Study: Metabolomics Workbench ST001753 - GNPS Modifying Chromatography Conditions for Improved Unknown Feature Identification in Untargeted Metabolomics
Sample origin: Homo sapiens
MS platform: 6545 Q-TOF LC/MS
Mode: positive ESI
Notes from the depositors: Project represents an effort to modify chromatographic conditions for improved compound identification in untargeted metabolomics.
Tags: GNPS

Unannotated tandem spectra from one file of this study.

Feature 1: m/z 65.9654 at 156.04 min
```text
40.0175 / 10
40.0311 / 2
49.9454 / 7
56.9637 / 3
65.9652 / 100
```

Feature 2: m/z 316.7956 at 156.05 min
```text
128.8713 / 21
135.9677 / 30
170.8692 / 24
213.7923 / 26
214.7967 / 19
216.8694 / 46
218.8641 / 20
226.8000 / 81
227.7837 / 23
228.8163 / 25
242.7933 / 71
242.8620 / 30
243.7867 / 26
244.8111 / 98
255.8023 / 22
272.8054 / 100
272.8740 / 18
287.7872 / 23
```

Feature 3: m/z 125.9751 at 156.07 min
```text
40.9709 / 12
49.9473 / 3
53.9397 / 3
55.0429 / 2
55.0542 / 1
55.9349 / 52
57.9347 / 8
69.9374 / 16
81.9378 / 8
84.9398 / 7
84.9596 / 22
97.9326 / 100
```

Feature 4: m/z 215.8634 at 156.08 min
```text
53.9392 / 21
55.9350 / 57
72.9386 / 7
96.9213 / 5
109.8747 / 100
123.8919 / 4
125.8681 / 68
126.8749 / 9
126.9550 / 6
127.8642 / 6
127.8837 / 28
129.8637 / 6
141.9119 / 15
142.9104 / 9
155.8589 / 12
156.8718 / 5
172.0018 / 4
199.7952 / 8
```

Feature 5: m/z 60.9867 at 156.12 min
```text
43.0181 / 1
44.0142 / 100
44.0503 / 5
45.0570 / 5
49.9865 / 2
60.9867 / 7
```

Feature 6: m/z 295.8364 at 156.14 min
```text
55.9344 / 15
67.0549 / 12
143.8577 / 4
186.0039 / 7
187.8291 / 14
189.8440 / 62
203.8606 / 23
205.8398 / 100
220.7961 / 11
233.8343 / 61
235.8331 / 10
242.7846 / 5
249.8287 / 41
259.3058 / 6
265.7350 / 2
268.7905 / 13
276.7493 / 11
295.8352 / 15
```

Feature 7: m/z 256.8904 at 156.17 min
```text
43.0539 / 3
93.0687 / 5
97.9233 / 3
109.8745 / 7
125.8671 / 3
127.8845 / 100
147.1148 / 5
168.0273 / 4
169.8642 / 4
171.8739 / 42
181.8734 / 4
182.8685 / 4
186.8468 / 7
196.8441 / 5
215.8228 / 5
215.8630 / 4
220.8714 / 4
224.8212 / 3
```

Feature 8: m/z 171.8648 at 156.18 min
```text
52.9473 / 3
55.9348 / 57
57.9014 / 3
57.9351 / 13
70.0646 / 16
72.9370 / 10
77.9426 / 9
94.9649 / 15
94.9735 / 12
98.9356 / 9
98.9614 / 100
99.0550 / 2
100.9310 / 9
100.9687 / 5
107.9663 / 4
117.0688 / 4
143.8578 / 37
154.0876 / 8
```

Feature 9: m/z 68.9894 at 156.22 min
```text
40.4939 / 8
42.0344 / 83
42.0622 / 3
55.9344 / 62
62.4832 / 100
65.9655 / 63
65.9905 / 5
```

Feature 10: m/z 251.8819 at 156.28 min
```text
72.9382 / 53
73.9441 / 39
97.9690 / 38
100.9328 / 40
101.9389 / 41
113.8702 / 71
113.8860 / 97
129.8766 / 40
131.8781 / 91
144.8662 / 45
146.8622 / 39
149.9956 / 60
157.8723 / 100
161.9182 / 34
162.9049 / 33
176.9870 / 37
201.8644 / 69
210.9435 / 38
```

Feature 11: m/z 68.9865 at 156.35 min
```text
43.0550 / 82
55.9346 / 100
65.9657 / 20
68.9905 / 4
```

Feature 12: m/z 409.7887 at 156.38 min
```text
172.8616 / 23
217.8525 / 18
220.0206 / 25
229.7972 / 18
274.8010 / 74
275.8053 / 100
276.7986 / 56
290.7901 / 22
292.7903 / 19
318.7899 / 27
319.7939 / 93
320.7944 / 44
335.7682 / 23
339.7358 / 19
347.7607 / 57
348.7609 / 18
364.7904 / 22
365.7912 / 18
```

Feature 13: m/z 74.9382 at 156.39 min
```text
43.0062 / 9
44.0494 / 5
46.0655 / 15
46.5075 / 17
46.9872 / 56
46.9943 / 30
47.0616 / 9
47.3536 / 1
49.9880 / 71
50.9899 / 5
51.9850 / 8
55.9353 / 40
56.9432 / 100
59.0368 / 5
72.9367 / 20
```

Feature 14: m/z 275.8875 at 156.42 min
```text
55.9348 / 10
84.9596 / 10
127.8869 / 17
128.8711 / 34
155.8802 / 10
156.8893 / 16
170.8642 / 18
172.8615 / 100
184.8563 / 8
186.8989 / 10
199.8665 / 27
200.7991 / 16
202.8237 / 8
215.7871 / 55
216.7946 / 13
244.7914 / 10
244.8660 / 8
245.7730 / 9
```

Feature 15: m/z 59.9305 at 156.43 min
```text
42.0346 / 4
43.0186 / 8
43.0380 / 3
44.0503 / 62
45.0579 / 24
59.9308 / 100
```

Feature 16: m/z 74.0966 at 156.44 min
```text
44.0516 / 9
45.0339 / 13
46.0657 / 93
49.9885 / 42
50.2256 / 7
55.9341 / 21
56.9350 / 100
57.0919 / 2
57.9332 / 21
57.9433 / 13
59.0374 / 13
74.0979 / 22
```

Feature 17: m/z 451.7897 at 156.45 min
```text
172.8816 / 9
174.8785 / 10
244.8047 / 9
271.7948 / 12
272.8034 / 20
289.8074 / 8
301.7330 / 27
316.7934 / 100
317.8004 / 12
318.7975 / 7
331.8389 / 8
345.7225 / 39
361.7169 / 18
361.7907 / 28
377.7875 / 10
406.7898 / 43
418.6650 / 7
420.6950 / 8
```

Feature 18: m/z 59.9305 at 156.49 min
```text
43.0182 / 16
43.2574 / 2
44.0499 / 67
44.2161 / 1
45.0222 / 3
45.0577 / 32
59.9304 / 100
```

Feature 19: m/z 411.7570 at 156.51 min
```text
83.0859 / 4
113.9658 / 4
155.9865 / 4
184.0193 / 4
246.8604 / 6
250.8555 / 7
261.7751 / 10
267.1024 / 6
276.8006 / 4
278.8005 / 6
304.7544 / 5
305.7667 / 20
332.7866 / 9
349.7565 / 100
350.7646 / 6
352.7278 / 4
366.7562 / 9
411.7549 / 11
```

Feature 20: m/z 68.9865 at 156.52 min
```text
41.0392 / 75
42.0335 / 51
53.9406 / 24
55.1293 / 4
55.9348 / 100
55.9586 / 2
56.2127 / 25
62.4865 / 94
62.5096 / 9
65.9643 / 22
```

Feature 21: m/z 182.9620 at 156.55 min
```text
43.0545 / 11
51.9409 / 18
52.9482 / 15
55.0195 / 5
55.0532 / 4
56.9427 / 9
67.9334 / 8
82.9460 / 8
92.9635 / 4
93.9744 / 6
96.9373 / 100
96.9734 / 3
97.9457 / 16
97.9700 / 35
105.0319 / 7
106.9538 / 6
110.9708 / 5
137.9612 / 13
```

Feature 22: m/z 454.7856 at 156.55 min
```text
238.8128 / 17
274.8024 / 29
290.7896 / 14
291.7873 / 15
314.7986 / 17
318.7920 / 66
319.7931 / 100
320.7906 / 53
334.7828 / 36
348.7311 / 16
364.6903 / 25
364.7863 / 26
365.7736 / 24
378.6902 / 19
386.7279 / 20
393.7638 / 22
409.7597 / 15
409.7871 / 45
```

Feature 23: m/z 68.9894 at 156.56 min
```text
40.4946 / 100
42.0335 / 75
42.0599 / 4
55.9339 / 24
```

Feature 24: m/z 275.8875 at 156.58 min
```text
55.9343 / 5
72.9349 / 13
126.8726 / 5
127.8613 / 8
127.8886 / 7
128.8717 / 27
143.8574 / 13
144.8682 / 14
170.8653 / 13
172.8616 / 100
190.8699 / 9
195.8305 / 9
200.8009 / 6
200.8737 / 12
201.8064 / 15
215.7876 / 28
216.7978 / 13
244.7941 / 9
```

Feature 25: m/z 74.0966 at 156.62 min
```text
41.9589 / 9
44.0504 / 2
44.9912 / 18
46.0669 / 24
46.0891 / 2
49.9876 / 15
50.1645 / 3
56.9353 / 100
57.9518 / 3
59.0377 / 7
74.0965 / 20
```

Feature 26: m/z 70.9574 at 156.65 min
```text
43.0187 / 3
44.0516 / 7
53.9397 / 100
55.9345 / 49
56.9355 / 3
```

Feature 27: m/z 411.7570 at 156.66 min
```text
83.0845 / 6
172.8578 / 8
233.8116 / 7
259.7578 / 8
261.7749 / 28
281.1205 / 10
305.7677 / 36
306.7731 / 9
321.7535 / 12
321.8202 / 7
332.7885 / 18
333.2397 / 6
335.2365 / 6
349.7550 / 100
350.7598 / 7
362.9987 / 7
366.7573 / 19
411.7574 / 13
```

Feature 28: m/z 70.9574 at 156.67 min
```text
41.0377 / 2
43.0419 / 6
44.0504 / 7
53.9401 / 93
54.0615 / 2
55.0406 / 11
55.9347 / 100
56.0506 / 20
56.0774 / 1
```

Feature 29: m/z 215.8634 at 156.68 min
```text
53.9389 / 6
55.9348 / 50
56.9425 / 6
71.9535 / 18
84.9617 / 7
107.9220 / 6
109.8740 / 100
113.9623 / 7
125.8689 / 47
127.8651 / 8
127.8834 / 59
128.8692 / 7
128.8934 / 12
143.8560 / 12
144.8663 / 10
159.8380 / 13
186.0929 / 5
198.1085 / 12
```

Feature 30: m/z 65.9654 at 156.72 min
```text
40.0172 / 5
65.9652 / 100
```

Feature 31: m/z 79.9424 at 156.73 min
```text
51.0223 / 11
51.9861 / 22
53.0391 / 100
62.9808 / 15
77.0360 / 13
79.9418 / 10
```

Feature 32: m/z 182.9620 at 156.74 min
```text
51.9403 / 35
55.9341 / 17
56.9421 / 69
67.9357 / 32
72.9356 / 6
93.9739 / 36
95.0849 / 32
95.9716 / 6
96.9364 / 100
97.9453 / 58
97.9692 / 43
132.9021 / 12
134.9098 / 8
137.9654 / 22
139.9772 / 7
155.0803 / 20
162.9040 / 13
175.9290 / 37
```

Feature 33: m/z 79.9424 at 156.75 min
```text
51.0236 / 32
51.0539 / 1
51.9874 / 6
52.0404 / 1
53.0391 / 100
53.2016 / 6
54.8908 / 12
60.9846 / 4
78.0416 / 17
```

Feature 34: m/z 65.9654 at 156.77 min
```text
65.9417 / 12
65.9661 / 100
66.0018 / 1
66.0358 / 6
66.1008 / 4
66.1659 / 2
```

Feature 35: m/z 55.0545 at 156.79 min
```text
53.9398 / 100
54.3688 / 2
54.9378 / 29
54.9467 / 26
```

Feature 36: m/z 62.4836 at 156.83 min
```text
45.0171 / 100
```

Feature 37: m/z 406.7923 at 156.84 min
```text
84.9596 / 9
170.8630 / 7
172.8782 / 7
216.8694 / 7
226.8003 / 5
244.8135 / 11
246.8060 / 6
260.8546 / 8
271.7977 / 6
272.2195 / 5
272.8069 / 54
300.7267 / 4
316.7496 / 5
316.7947 / 100
317.7211 / 8
317.8033 / 9
333.7317 / 5
361.7909 / 22
```

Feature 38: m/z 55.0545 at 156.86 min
```text
53.9394 / 100
54.0619 / 2
54.9381 / 20
54.9469 / 23
```

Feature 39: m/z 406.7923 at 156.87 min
```text
58.9601 / 10
84.9591 / 10
170.8663 / 19
172.8578 / 12
172.8768 / 10
228.8173 / 9
244.7843 / 9
244.8124 / 29
271.7994 / 24
272.8058 / 92
280.2912 / 13
300.7244 / 15
316.7449 / 16
316.7958 / 100
317.7206 / 10
332.2013 / 13
350.2688 / 12
361.7963 / 25
```

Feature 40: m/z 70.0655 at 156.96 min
```text
43.0560 / 13
44.0510 / 18
44.0791 / 2
53.9394 / 48
53.9676 / 1
55.9339 / 2
68.0493 / 21
70.0655 / 100
```

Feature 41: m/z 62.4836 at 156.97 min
```text
44.0331 / 46
45.0164 / 100
```

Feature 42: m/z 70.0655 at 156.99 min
```text
43.0540 / 17
51.0237 / 2
53.9394 / 21
70.0650 / 100
```

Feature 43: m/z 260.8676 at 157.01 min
```text
72.9383 / 19
113.8700 / 19
117.9586 / 10
126.8766 / 71
126.9160 / 8
129.8825 / 9
131.8812 / 28
166.8602 / 8
170.8657 / 100
171.8759 / 11
172.8625 / 13
172.8774 / 8
173.8582 / 9
186.8725 / 10
196.1222 / 10
201.8268 / 12
214.8877 / 10
215.7910 / 19
```

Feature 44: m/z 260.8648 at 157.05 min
```text
98.9376 / 9
113.8680 / 11
126.8756 / 72
127.8862 / 14
131.8795 / 32
142.8696 / 10
147.1105 / 17
170.8651 / 100
171.8773 / 33
174.8752 / 9
175.8647 / 10
199.7947 / 17
201.8251 / 14
209.8228 / 13
215.7874 / 25
216.7950 / 10
217.8004 / 11
232.9198 / 19
```

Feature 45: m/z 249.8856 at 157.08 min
```text
42.0355 / 14
55.0540 / 26
55.9344 / 21
84.9596 / 35
111.8679 / 67
126.8754 / 11
129.8808 / 100
140.0659 / 21
143.8606 / 72
144.8641 / 31
173.8660 / 46
187.8290 / 27
204.8909 / 15
217.7941 / 11
217.8363 / 11
217.8552 / 28
221.8365 / 37
231.7796 / 23
```

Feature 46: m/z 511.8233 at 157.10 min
```text
130.0775 / 49
217.8626 / 38
330.7944 / 21
333.3900 / 28
348.7259 / 39
362.7881 / 31
363.7831 / 28
376.7987 / 43
391.3605 / 45
401.8000 / 100
406.6818 / 20
407.7874 / 70
419.8153 / 86
423.7189 / 52
429.1813 / 46
445.6680 / 25
451.7922 / 62
452.1547 / 20
```

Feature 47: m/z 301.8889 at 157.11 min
```text
55.9341 / 9
96.9354 / 12
111.8924 / 7
112.0987 / 14
169.8705 / 8
170.8640 / 100
171.8735 / 5
191.8649 / 8
196.7995 / 4
197.8765 / 19
211.7946 / 14
211.8331 / 6
212.8210 / 4
213.7934 / 4
225.8025 / 8
240.8152 / 10
241.7937 / 10
286.8423 / 14
```

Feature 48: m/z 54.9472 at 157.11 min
```text
45.6798 / 100
```

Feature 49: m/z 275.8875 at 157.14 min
```text
55.9343 / 5
72.9384 / 5
111.8884 / 7
123.0680 / 7
128.8720 / 44
144.8673 / 9
153.0224 / 5
156.8883 / 8
161.9600 / 6
172.8601 / 100
200.8017 / 5
200.8782 / 8
208.8271 / 7
211.7971 / 5
213.7917 / 5
215.7875 / 18
216.7959 / 5
239.7865 / 8
```

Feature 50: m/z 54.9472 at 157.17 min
```text
53.9397 / 100
53.9788 / 1
53.9971 / 1
54.0084 / 5
54.9377 / 13
54.9476 / 23
55.2442 / 1
```

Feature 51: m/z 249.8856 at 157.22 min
```text
53.9397 / 16
55.9344 / 9
84.9567 / 9
88.9526 / 25
111.8666 / 15
115.8657 / 14
116.8722 / 11
121.0997 / 5
127.8606 / 9
129.8795 / 100
143.8617 / 17
157.8938 / 18
160.9030 / 6
164.8358 / 5
167.0833 / 11
173.8659 / 26
187.8259 / 19
217.8564 / 6
```

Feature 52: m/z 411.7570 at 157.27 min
```text
128.9726 / 7
135.0792 / 15
141.9569 / 7
141.9699 / 8
155.9825 / 10
198.0302 / 6
239.0630 / 7
240.0794 / 9
261.7734 / 29
305.7690 / 16
323.7686 / 6
344.6928 / 7
349.7527 / 100
350.7559 / 13
358.7522 / 6
366.7542 / 21
367.7541 / 10
411.7575 / 17
```

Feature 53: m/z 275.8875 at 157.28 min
```text
55.9334 / 18
72.9372 / 12
84.9615 / 13
127.8821 / 13
128.8718 / 50
135.1165 / 7
144.8648 / 17
170.8685 / 18
172.8596 / 100
175.8690 / 12
186.9007 / 7
200.7997 / 19
200.8736 / 12
201.8466 / 10
215.7883 / 5
228.8008 / 11
232.7917 / 11
238.8193 / 6
```

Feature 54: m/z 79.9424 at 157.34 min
```text
51.4340 / 23
51.9885 / 24
53.0391 / 100
53.0638 / 3
60.0028 / 3
```

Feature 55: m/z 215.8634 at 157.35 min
```text
51.9411 / 36
53.9398 / 20
68.9977 / 15
81.0315 / 20
84.9626 / 15
95.0857 / 23
109.8754 / 88
125.8694 / 100
127.8837 / 55
128.8963 / 19
140.9100 / 16
142.8705 / 11
144.8681 / 26
170.1860 / 13
174.8637 / 18
187.9635 / 13
188.0701 / 17
198.1089 / 18
```

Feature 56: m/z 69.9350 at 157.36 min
```text
41.0394 / 32
42.0344 / 71
43.0558 / 46
53.9398 / 83
54.0821 / 10
55.0417 / 43
55.0660 / 2
69.9337 / 100
```

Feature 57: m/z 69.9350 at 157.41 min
```text
40.0267 / 22
42.0338 / 28
43.0548 / 16
53.0380 / 28
53.9399 / 100
54.0361 / 3
57.9343 / 16
69.9332 / 13
```

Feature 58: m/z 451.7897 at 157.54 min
```text
111.8704 / 53
213.8425 / 15
213.8869 / 19
243.8049 / 26
255.7245 / 20
268.1058 / 26
271.7993 / 27
272.7973 / 43
287.7893 / 28
288.8001 / 15
316.7954 / 100
345.7162 / 18
351.2362 / 22
361.7893 / 88
393.7011 / 27
405.2459 / 21
406.7180 / 68
406.7902 / 80
```

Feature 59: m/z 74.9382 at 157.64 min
```text
46.0663 / 100
46.0897 / 2
46.1022 / 2
46.9883 / 60
47.0220 / 54
49.9873 / 65
50.9878 / 48
55.9341 / 87
56.9403 / 34
57.0445 / 7
57.2680 / 8
74.9356 / 22
```

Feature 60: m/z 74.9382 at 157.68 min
```text
40.0269 / 31
43.0062 / 73
44.0503 / 31
44.9919 / 49
49.9881 / 11
55.9349 / 100
56.9436 / 11
72.9362 / 19
```
